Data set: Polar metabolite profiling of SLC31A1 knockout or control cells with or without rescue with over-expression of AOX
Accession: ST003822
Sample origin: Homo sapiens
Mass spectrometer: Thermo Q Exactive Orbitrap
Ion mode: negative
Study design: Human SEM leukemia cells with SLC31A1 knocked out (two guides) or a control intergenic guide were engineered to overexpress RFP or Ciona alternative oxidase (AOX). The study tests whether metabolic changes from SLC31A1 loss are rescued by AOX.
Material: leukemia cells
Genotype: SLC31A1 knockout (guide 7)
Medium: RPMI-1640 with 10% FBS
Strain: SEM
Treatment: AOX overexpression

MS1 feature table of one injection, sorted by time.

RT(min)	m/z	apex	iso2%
3.92	140.051	9.9e5	-
4.00	306.843	1.0e6	-
4.02	258.874	5.4e5	-
4.02	154.048	9.2e5	-
4.05	263.973	8.2e5	-
4.07	302.015	1.2e6	-
4.09	260.013	9.7e5	-
4.10	310.978	1.5e6	-
4.12	289.954	1.4e6	-
4.15	259.966	1.2e6	-
4.19	230.080	1.0e6	-
4.22	88.106	1.5e6	-
4.22	197.007	1.4e6	-
4.22	275.013	1.1e6	-
4.24	78.906	1.2e6	-
4.27	286.971	1.4e6	-
4.29	138.942	1.4e6	-
4.29	154.048	1.2e6	-
4.32	139.030	1.3e6	-
4.34	303.993	6.8e5	-
4.42	198.015	1.2e6	-
4.44	78.906	1.2e6	-
4.46	350.953	1.1e6	-
4.47	108.004	1.3e6	-
4.47	302.015	1.2e6	-
4.47	153.946	1.1e6	-
4.49	234.970	1.5e6	-
4.49	170.992	1.4e6	-
4.49	76.748	1.1e6	-
4.51	259.955	9.2e5	-
4.53	259.949	7.5e5	-
4.54	228.997	1.2e6	-
4.56	139.030	1.3e6	-
4.56	244.007	1.2e6	-
4.58	307.033	9.1e5	-
4.63	395.927	1.3e6	-
4.64	78.906	1.4e6	-
4.64	156.996	1.2e6	-
4.64	307.131	1.2e6	-
4.66	302.015	1.4e6	-
4.66	243.989	1.1e6	-
4.68	229.962	1.5e6	-
4.68	399.966	7.8e5	-
4.69	259.096	9.4e5	-
4.71	141.985	1.5e6	-
4.76	428.935	1.4e6	-
4.76	150.002	1.3e6	-
4.79	126.968	1.3e6	-
4.80	306.842	1.1e6	-
4.81	228.997	1.3e6	-
4.83	260.013	1.2e6	-
4.88	307.033	9.3e5	-
4.88	76.748	1.2e6	-
4.98	273.962	9.6e5	-
4.98	302.015	1.3e6	-
5.01	246.986	1.1e6	-
5.08	78.906	1.4e6	-
5.08	138.942	1.1e6	-
5.10	147.015	1.4e6	-
5.10	243.989	1.3e6	-
5.10	241.974	1.2e6	-
5.13	273.969	1.4e6	-
5.13	306.843	1.3e6	-
5.15	139.030	1.1e6	-
5.17	395.914	1.4e6	-
5.20	302.015	8.2e5	-
5.20	241.974	1.0e6	-
5.20	277.009	8.8e5	-
5.23	413.084	8.6e5	-
5.25	199.022	1.4e6	-
5.25	138.968	1.2e6	-
5.30	230.009	1.2e6	-
5.30	234.985	8.3e5	-
5.33	168.046	1.2e6	-
5.33	197.481	9.5e5	-
5.33	306.844	6.2e5	-
5.35	259.970	1.3e6	-
5.35	179.996	1.2e6	-
5.35	243.985	1.1e6	-
5.35	335.016	1.0e6	-
5.35	156.996	1.0e6	-
5.35	230.995	8.5e5	-
5.35	189.979	7.5e5	-
5.38	399.960	6.6e5	-
5.40	395.996	9.5e5	-
5.40	153.946	7.0e5	-
5.40	234.985	6.7e5	-
5.40	234.970	6.7e5	-
5.44	235.978	5.7e5	-
5.45	261.062	8.4e5	-
5.47	197.481	6.5e5	-
5.47	263.973	6.2e5	-
5.47	139.030	4.8e5	-
5.49	273.962	3.0e5	-
5.50	175.486	1.0e6	-
5.50	156.001	9.6e5	-
5.50	159.030	9.3e5	-
5.50	246.023	8.8e5	-
5.50	184.023	7.7e5	-
5.50	222.982	7.4e5	-
